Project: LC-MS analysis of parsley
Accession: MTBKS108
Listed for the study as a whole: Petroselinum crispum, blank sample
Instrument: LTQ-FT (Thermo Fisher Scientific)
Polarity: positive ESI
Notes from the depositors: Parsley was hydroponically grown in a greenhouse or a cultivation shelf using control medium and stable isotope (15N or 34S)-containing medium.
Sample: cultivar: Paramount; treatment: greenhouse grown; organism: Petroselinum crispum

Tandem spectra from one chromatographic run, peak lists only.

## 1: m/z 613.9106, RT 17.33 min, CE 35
355.0684:63 356.1641:31 431.3843:17 436.2977:32 437.9733:27 484.2583:57 517.0069:37 567.9092:39 595.8935:100 597.3528:82

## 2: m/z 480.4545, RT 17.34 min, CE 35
307.0364:7 315.3326:9 318.0936:23 331.9806:9 351.1116:100 361.4183:14 377.2103:9 383.2897:19 462.1245:39 464.3867:10

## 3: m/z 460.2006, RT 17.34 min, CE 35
262.9119:35 279.8875:63 297.8256:85 307.1601:28 396.2782:41 397.4223:38 407.1895:39 415.1911:32 416.3207:41 442.1345:100

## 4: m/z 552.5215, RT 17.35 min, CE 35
298.0789:36 360.3139:61 370.8886:41 372.1276:100 379.1090:50 418.4045:52 422.8638:60 443.9424:38 493.2764:53 545.9871:49

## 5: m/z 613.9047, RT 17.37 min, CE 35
208.2581:35 319.3486:36 355.1876:42 365.7757:33 452.3214:38 480.9290:26 484.3171:100 494.0319:57 595.2567:84 596.2408:67

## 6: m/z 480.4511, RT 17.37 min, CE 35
307.2594:8 317.9238:11 333.0851:12 345.9449:14 351.0228:100 383.1444:7 420.9757:7 433.8798:15 461.9922:25 463.0880:13

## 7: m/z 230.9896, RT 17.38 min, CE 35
110.9687:42 143.0866:38 159.0707:20 171.0224:37 183.9357:24 184.9989:49 203.0695:22 212.1440:47 213.0132:100 214.1405:30

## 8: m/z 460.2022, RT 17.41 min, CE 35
280.0918:48 297.8932:49 324.8378:100 331.0677:45 396.9460:23 398.1631:22 414.8552:42 416.2202:47 419.0972:24 442.1244:29

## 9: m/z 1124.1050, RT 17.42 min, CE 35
778.1438:21 871.8252:8 890.0863:100 992.1409:10

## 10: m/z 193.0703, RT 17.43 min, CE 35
129.0012:7 139.0231:3 146.8482:100 148.0449:2 156.9612:56 163.1567:4 174.8492:23 176.0795:3

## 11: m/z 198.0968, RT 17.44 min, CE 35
81.0215:55 82.8987:100 92.9904:33 95.0068:38 97.0599:70 100.0192:26 106.9055:41 111.0244:31 121.0457:39 179.9852:59

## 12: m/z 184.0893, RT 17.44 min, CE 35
59.9419:12 86.0617:45 124.1678:8 138.0332:12 140.0243:21 141.9527:12 142.8580:7 147.9741:13 156.0667:14 165.9939:100

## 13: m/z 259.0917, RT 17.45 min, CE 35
84.0766:2 129.9793:100 146.0567:9 171.2112:2 175.1404:2 178.0280:2 185.0103:3 212.9999:8 241.0132:10

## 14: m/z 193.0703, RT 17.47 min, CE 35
128.9837:7 138.9993:3 146.8739:100 156.8084:54 162.9899:3 164.9996:7 174.9572:22 176.1080:3

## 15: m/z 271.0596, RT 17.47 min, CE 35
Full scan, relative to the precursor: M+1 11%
121.0371:9 144.9695:12 152.9977:100 203.0454:74 225.0151:24 229.0763:36 230.0388:45 243.0063:17 252.1643:29 253.0789:41

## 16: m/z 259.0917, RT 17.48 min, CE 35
130.0439:100 146.0375:4 185.0093:3 213.0899:8 231.0036:2 241.0085:9

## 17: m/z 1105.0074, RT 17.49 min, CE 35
964.5891:100

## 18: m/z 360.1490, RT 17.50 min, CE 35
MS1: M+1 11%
144.9653:5 162.8130:5 198.0686:6 275.9121:3 276.8434:3 288.9420:14 323.8687:9 324.7302:100 342.4099:31 343.0390:60

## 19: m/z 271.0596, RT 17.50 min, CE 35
145.0621:13 146.9014:8 152.9307:100 203.0618:57 225.1090:20 228.9583:43 229.9271:54 243.1744:13 252.1675:24 253.1164:35

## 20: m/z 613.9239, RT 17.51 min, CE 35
268.9864:37 355.0486:100 356.1936:22 392.2950:18 402.2111:28 434.1143:22 438.1215:30 554.3271:24 568.5081:28 597.1474:28

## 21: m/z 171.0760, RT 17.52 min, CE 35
88.9627:100 97.0528:3 114.8534:10 125.0025:40 128.8621:11 138.9380:66 143.0644:25 148.0439:6 152.9979:55 153.8988:4

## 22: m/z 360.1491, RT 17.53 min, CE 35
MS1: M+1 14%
126.8715:6 145.1065:3 163.0446:6 180.1046:7 198.1730:11 288.8842:22 324.1350:10 324.7966:96 341.3528:5 342.7018:100

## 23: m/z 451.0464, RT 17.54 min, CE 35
245.0606:16 289.0570:11 317.0134:22 322.0505:22 353.1547:33 365.0365:16 391.0859:100 405.0903:8 407.0438:9 432.9291:43

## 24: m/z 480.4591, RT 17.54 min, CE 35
341.1847:12 346.0515:20 351.1157:100 371.3284:17 376.1291:17 379.1486:10 381.8794:15 390.7907:12 460.2319:18 462.0223:16

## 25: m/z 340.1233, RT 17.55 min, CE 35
130.0485:4 156.9432:12 170.9921:10 174.8930:62 188.9821:38 286.8634:19 304.3002:9 304.9534:16 322.1003:100 322.9238:5

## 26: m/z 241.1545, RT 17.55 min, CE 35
83.9269:23 98.0036:4 128.0727:27 143.9908:17 168.1131:5 195.1350:4 196.0899:100 205.0754:3 213.2470:5 223.0994:17

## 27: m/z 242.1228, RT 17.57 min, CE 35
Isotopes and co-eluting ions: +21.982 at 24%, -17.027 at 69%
83.9490:31 127.9848:32 129.0486:12 144.0937:22 183.1068:20 196.0265:97 197.0374:53 206.9301:12 223.9913:100 225.0022:45

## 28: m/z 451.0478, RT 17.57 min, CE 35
244.9696:11 289.3450:9 307.2564:9 317.0621:19 318.0823:9 322.0293:52 352.8908:13 391.0540:100 415.0231:8 433.0191:62

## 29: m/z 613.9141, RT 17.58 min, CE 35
355.2643:80 411.1550:51 422.0530:28 433.3088:26 452.1987:41 484.1014:100 552.1551:50 553.9594:30 566.3845:32 597.1533:46

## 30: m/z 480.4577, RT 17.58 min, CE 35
302.1230:8 318.2794:16 333.1169:10 345.2943:13 346.1691:14 351.0619:100 375.9189:7 382.1437:17 385.1877:6 392.0954:8

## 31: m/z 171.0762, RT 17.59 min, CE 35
71.9376:10 83.9576:5 88.9480:89 94.8983:6 111.1157:5 115.0039:9 124.9890:12 138.9401:100 142.9830:29 152.9784:70

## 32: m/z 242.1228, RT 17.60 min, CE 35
83.9751:20 84.9252:10 128.0563:40 129.1055:10 144.0013:20 183.0561:24 196.0196:100 197.1319:49 223.9939:92 224.9854:45

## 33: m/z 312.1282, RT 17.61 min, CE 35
129.9555:10 147.0336:6 165.0691:9 183.0034:100 222.2338:2 271.0344:19 284.2173:3 295.3135:5

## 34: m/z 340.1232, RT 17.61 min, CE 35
157.0597:4 170.8679:4 174.9132:50 188.9749:28 286.3489:4 287.0475:13 303.9962:10 304.9680:14 322.0359:100 322.9041:5

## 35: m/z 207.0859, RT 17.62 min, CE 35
88.9696:23 126.9597:18 128.8983:20 133.0288:45 145.0274:34 146.8408:14 151.0418:90 160.8704:15 170.9631:16 188.9743:100

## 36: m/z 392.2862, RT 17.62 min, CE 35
148.9163:100 149.9901:38 167.0591:21 229.9632:14 262.9362:31 278.9320:18 279.9710:30 346.0047:12 348.0399:10 373.9566:25

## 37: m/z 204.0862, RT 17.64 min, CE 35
59.9450:93 113.9103:66 125.9788:61 138.0268:23 143.9979:31 145.0339:80 156.0737:25 168.0148:100 185.9989:82 187.0727:36

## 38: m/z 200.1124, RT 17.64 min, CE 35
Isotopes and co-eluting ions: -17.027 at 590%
112.0621:8 122.0131:12 139.9899:8 152.0792:20 153.9847:27 157.8471:8 164.1202:16 172.1031:10 181.9962:100 183.0741:34

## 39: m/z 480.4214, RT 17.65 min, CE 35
345.9278:6 351.0085:100 351.9049:4 381.9836:5 385.1719:6 405.3311:6 406.0719:5 421.0206:7 450.0506:8 462.2357:10

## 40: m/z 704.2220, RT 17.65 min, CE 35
219.0860:39 250.9812:15 287.1483:19 347.1241:29 364.8669:100 450.9420:35 521.0653:24 538.9717:20 574.9019:12 632.0161:14

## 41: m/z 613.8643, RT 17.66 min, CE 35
292.1635:17 292.9592:23 377.6997:36 434.0422:20 438.1501:43 438.9501:49 466.3126:20 484.1787:100 498.5394:40 516.3709:26

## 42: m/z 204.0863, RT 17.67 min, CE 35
59.9727:85 113.9288:59 125.9409:59 138.0037:25 144.0582:23 144.9912:70 155.9252:26 168.0142:100 185.9375:82 187.0107:26

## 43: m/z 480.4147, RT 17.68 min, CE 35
203.9318:5 285.8426:6 317.9470:26 333.0510:11 345.7964:7 351.0319:100 374.0920:5 376.1349:5 430.2280:6 462.3015:26

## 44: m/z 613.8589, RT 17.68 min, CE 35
344.9159:48 351.0526:54 392.9368:40 409.9847:55 434.0475:100 463.0934:42 484.1010:71 516.2836:70 523.2654:54 595.2127:56

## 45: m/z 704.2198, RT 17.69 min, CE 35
219.0718:65 286.9683:23 302.9252:14 328.3296:13 329.0830:22 347.1985:20 364.9591:100 415.1028:25 520.9620:48 668.5839:11

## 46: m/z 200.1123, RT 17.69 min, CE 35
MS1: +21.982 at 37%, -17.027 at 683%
136.0961:6 140.0077:8 152.0666:15 154.0723:16 159.0051:13 163.9036:12 172.0220:18 181.9544:100 183.0318:39 190.9108:9

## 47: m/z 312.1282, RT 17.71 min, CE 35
129.9118:8 146.9908:6 165.1178:6 183.0356:100 270.9312:23 284.1612:3 294.1852:9 295.1028:7

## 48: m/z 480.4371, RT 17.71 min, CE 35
274.0097:6 318.2463:12 319.0930:7 333.2123:14 346.0690:7 350.9629:100 376.0873:17 418.1024:5 436.3029:8 462.1949:28

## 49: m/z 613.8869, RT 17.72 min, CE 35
354.8834:41 357.0667:26 371.1257:23 438.3080:17 451.1484:17 481.2625:32 484.3249:100 485.1993:24 578.4316:17 597.2850:31

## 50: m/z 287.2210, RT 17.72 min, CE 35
124.1099:31 124.9494:70 160.9793:23 203.0856:100 206.2220:32 224.9315:38 240.9599:37 251.2220:23 268.9440:85 278.1386:23

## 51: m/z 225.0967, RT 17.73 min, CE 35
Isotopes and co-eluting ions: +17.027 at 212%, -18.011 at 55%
105.0226:13 147.0636:11 165.0586:11 178.9889:15 183.9990:13 189.1541:13 196.9260:12 206.9986:100 208.1686:23 209.1206:46

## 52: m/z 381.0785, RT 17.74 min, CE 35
130.0424:11 200.9493:61 219.0015:52 251.0780:22 252.0558:6 274.9701:8 291.0346:19 319.0560:77 320.9929:7 363.0434:100

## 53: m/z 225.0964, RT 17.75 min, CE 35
104.9551:10 146.9907:16 162.8668:9 165.0957:10 178.9062:15 183.9235:21 189.0705:10 207.0393:100 208.0989:27 209.0462:55

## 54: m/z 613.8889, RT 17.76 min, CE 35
355.2117:91 390.1348:26 408.9343:33 482.1606:29 483.8566:32 485.2653:33 507.1461:25 569.2007:49 595.1544:100 597.2912:49

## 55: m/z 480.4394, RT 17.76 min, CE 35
302.9734:4 307.2845:3 317.9695:13 345.9883:19 351.0446:100 382.2118:4 389.9739:3 434.9895:3 462.1005:10 463.1392:3

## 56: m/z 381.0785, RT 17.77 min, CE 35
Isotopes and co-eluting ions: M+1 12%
130.0040:7 200.9889:41 219.0071:40 232.9590:6 251.1599:28 291.0452:21 319.0397:48 345.0116:10 351.3243:8 362.9047:100

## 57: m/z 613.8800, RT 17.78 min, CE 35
355.8161:58 382.0604:46 447.8627:47 450.9433:44 455.1526:47 479.9901:44 481.1627:100 484.3717:86 485.1059:57 597.5910:47

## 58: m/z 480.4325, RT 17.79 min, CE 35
317.0704:8 318.0298:16 346.0969:22 351.0615:100 358.0684:7 376.0370:29 382.1952:7 436.3091:17 444.1310:7 461.9408:14

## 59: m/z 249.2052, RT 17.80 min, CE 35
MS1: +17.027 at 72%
100.9715:6 114.9691:31 116.9807:12 172.9306:100 174.9704:9 189.1204:3 193.0271:4 204.2262:3 230.9761:36 231.9775:6

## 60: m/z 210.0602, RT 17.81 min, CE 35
174.8991:4 192.8225:100

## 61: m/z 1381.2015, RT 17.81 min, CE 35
1381.0503:100

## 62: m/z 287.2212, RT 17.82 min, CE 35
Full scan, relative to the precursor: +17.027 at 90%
124.0192:47 125.0202:57 174.9122:40 198.9520:15 203.1050:81 206.0404:15 224.9503:38 241.0199:64 269.1279:100 270.0843:22

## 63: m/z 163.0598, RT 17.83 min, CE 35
103.0270:14 107.0308:58 108.9529:10 116.9583:69 119.9114:18 120.9973:36 126.9180:16 131.0522:14 134.9180:46 145.0213:100

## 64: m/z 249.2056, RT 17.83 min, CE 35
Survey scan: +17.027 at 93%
100.8994:7 114.8839:34 117.0611:13 173.0879:100 174.9782:11 203.0209:7 203.9616:5 221.1098:5 231.0423:43 231.9862:6

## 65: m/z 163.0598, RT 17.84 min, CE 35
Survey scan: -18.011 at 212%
88.9687:19 100.9913:11 102.9885:21 106.9751:57 117.0380:71 121.0102:30 126.8801:13 131.0777:8 134.9925:30 144.9958:100

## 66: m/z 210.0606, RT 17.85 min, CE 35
174.8671:5 192.8500:100

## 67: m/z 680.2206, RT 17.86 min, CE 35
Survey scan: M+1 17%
280.7267:18 298.8606:50 305.2471:22 322.9686:70 356.9757:16 364.7036:43 401.0391:16 644.4916:25 662.1194:100 662.7807:34

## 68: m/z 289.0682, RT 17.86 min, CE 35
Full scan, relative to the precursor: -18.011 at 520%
111.0020:24 145.1350:20 171.0509:66 226.9966:23 229.1016:18 230.0902:18 243.0890:100 245.0494:28 247.1193:19 271.0930:80

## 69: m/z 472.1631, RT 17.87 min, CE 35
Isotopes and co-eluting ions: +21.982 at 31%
292.2277:22 310.1282:20 324.8972:38 337.8360:28 343.0545:29 375.3813:17 389.7497:21 392.0350:28 426.1492:23 454.1085:100

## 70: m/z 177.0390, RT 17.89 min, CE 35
94.9537:5 128.9989:7 140.8969:100 149.0019:4 158.9795:6

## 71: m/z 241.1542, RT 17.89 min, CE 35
83.9892:17 98.0401:3 128.0786:30 143.9905:16 168.1055:4 195.0524:3 196.1100:100 199.7832:4 213.0428:7 223.0694:12

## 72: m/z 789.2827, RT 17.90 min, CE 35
594.6645:100

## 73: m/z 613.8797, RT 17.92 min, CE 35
356.1980:40 402.0733:48 464.9589:64 467.0678:57 469.4070:53 481.2439:84 483.0722:47 484.3956:65 485.1885:57 499.4328:100

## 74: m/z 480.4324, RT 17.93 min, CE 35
318.1383:15 346.1171:8 350.4326:17 351.0688:100 363.9512:8 376.0342:13 381.9813:9 420.0583:6 421.1136:9 462.0992:13

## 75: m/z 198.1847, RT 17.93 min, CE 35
68.9422:44 81.0344:54 82.8669:100 93.0078:38 95.0247:42 96.9418:99 106.9195:57 121.0178:53 162.9039:37 180.0491:72

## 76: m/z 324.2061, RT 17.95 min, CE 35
212.1340:3 268.1114:100

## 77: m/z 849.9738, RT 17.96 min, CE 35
559.1246:100 673.9174:89

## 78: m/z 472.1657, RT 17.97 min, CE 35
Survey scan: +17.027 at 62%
244.2523:16 341.9837:15 342.9977:31 374.0370:15 407.8899:23 411.2514:13 412.3589:13 424.2766:34 430.4775:17 454.0821:100

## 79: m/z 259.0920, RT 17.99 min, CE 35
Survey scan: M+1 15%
129.9331:100

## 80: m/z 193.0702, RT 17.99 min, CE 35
128.9738:6 138.9885:3 146.8122:100 147.8889:2 156.9632:50 163.1304:3 174.9380:18 176.0779:3

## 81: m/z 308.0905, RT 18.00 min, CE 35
144.0190:3 161.8983:21 178.9740:100 232.9763:14 290.0093:10 291.1313:2

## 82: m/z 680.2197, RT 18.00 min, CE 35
254.9992:21 281.0253:55 299.1934:26 306.9386:46 364.7838:100 454.7028:33 489.0645:22 500.2675:16 645.1709:23 662.2542:71

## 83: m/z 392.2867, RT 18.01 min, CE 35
148.9502:100 149.9323:42 167.0127:24 167.9671:21 230.0064:27 262.9588:94 279.9629:35 302.0665:16 345.9198:51 373.9578:35

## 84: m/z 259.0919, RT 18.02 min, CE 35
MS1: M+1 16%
129.9465:100

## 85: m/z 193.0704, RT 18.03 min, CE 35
128.9250:9 137.0378:2 138.9650:4 146.1924:33 146.9327:100 148.0630:5 156.9798:69 162.9987:6 174.9150:31 176.0688:5

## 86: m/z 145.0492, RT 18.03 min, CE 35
98.9579:26 126.9126:100

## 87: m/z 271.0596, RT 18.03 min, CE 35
118.9615:9 120.9485:11 152.9905:71 203.0269:45 225.1042:16 229.0177:27 229.9984:100 242.0148:8 252.1075:24 253.0778:34

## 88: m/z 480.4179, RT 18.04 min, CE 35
307.0088:17 318.0033:7 332.8761:7 351.0295:100 375.7778:19 420.9991:17 436.2020:7 451.1731:12 462.0242:44 463.1291:9

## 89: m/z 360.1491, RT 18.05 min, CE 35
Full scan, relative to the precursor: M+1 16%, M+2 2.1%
163.1174:9 179.9922:9 198.0079:8 288.9995:17 300.0758:12 306.8482:31 316.1340:7 325.1652:79 342.2855:43 342.9923:100

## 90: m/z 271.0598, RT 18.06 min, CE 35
119.0770:4 153.0511:41 203.0500:20 224.9730:10 229.1852:18 230.0488:29 242.8147:6 252.1673:8 253.0850:13 271.0605:100

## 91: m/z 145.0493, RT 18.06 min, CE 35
98.9054:25 126.9291:100

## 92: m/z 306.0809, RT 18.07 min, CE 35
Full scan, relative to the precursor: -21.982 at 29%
130.0396:100 144.0599:17 177.1162:6 202.1016:3 203.1498:2 244.1975:2 260.1103:7 262.0552:3 287.9441:26 289.0122:3

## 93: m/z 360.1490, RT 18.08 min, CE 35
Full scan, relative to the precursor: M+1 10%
163.0304:4 198.0417:10 288.9178:20 299.9769:7 306.7821:7 323.3804:4 324.1711:10 324.8039:100 341.9986:19 342.8909:74

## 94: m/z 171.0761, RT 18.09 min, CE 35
88.9933:100 109.0391:9 111.0635:7 115.9103:5 125.1247:9 138.9068:52 143.0622:9 153.0827:48 153.9790:10 156.0705:5

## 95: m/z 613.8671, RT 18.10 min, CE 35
257.1594:36 291.1815:46 356.2396:29 359.1513:100 466.1699:82 482.2224:60 484.3180:44 548.8419:56 584.0549:99 595.2166:86

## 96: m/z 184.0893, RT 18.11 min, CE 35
86.0580:27 125.0103:10 130.0355:12 138.1537:13 139.8958:17 141.9502:10 142.8149:11 148.0227:31 156.1573:16 166.0743:100

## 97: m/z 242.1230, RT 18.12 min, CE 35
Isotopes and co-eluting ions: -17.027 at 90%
83.9769:8 128.0724:17 168.0501:7 182.0345:20 182.9610:45 196.1034:67 197.1361:43 214.1891:9 223.9817:100 224.9416:35

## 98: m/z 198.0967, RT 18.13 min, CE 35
68.8897:52 80.9607:44 82.9236:100 92.8720:31 94.8670:53 96.9592:71 107.0004:63 113.9633:37 121.0764:46 179.9907:64

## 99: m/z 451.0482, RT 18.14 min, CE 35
317.3108:12 322.2850:13 328.6732:14 347.1216:15 352.9589:11 365.0873:26 391.1340:100 407.0462:11 433.1709:34 442.0565:12

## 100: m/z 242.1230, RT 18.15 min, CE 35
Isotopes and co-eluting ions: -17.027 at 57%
84.0257:24 128.1034:27 129.1463:15 144.0202:19 182.0128:17 182.9482:46 196.0180:99 197.0918:43 223.9841:100 224.9964:41
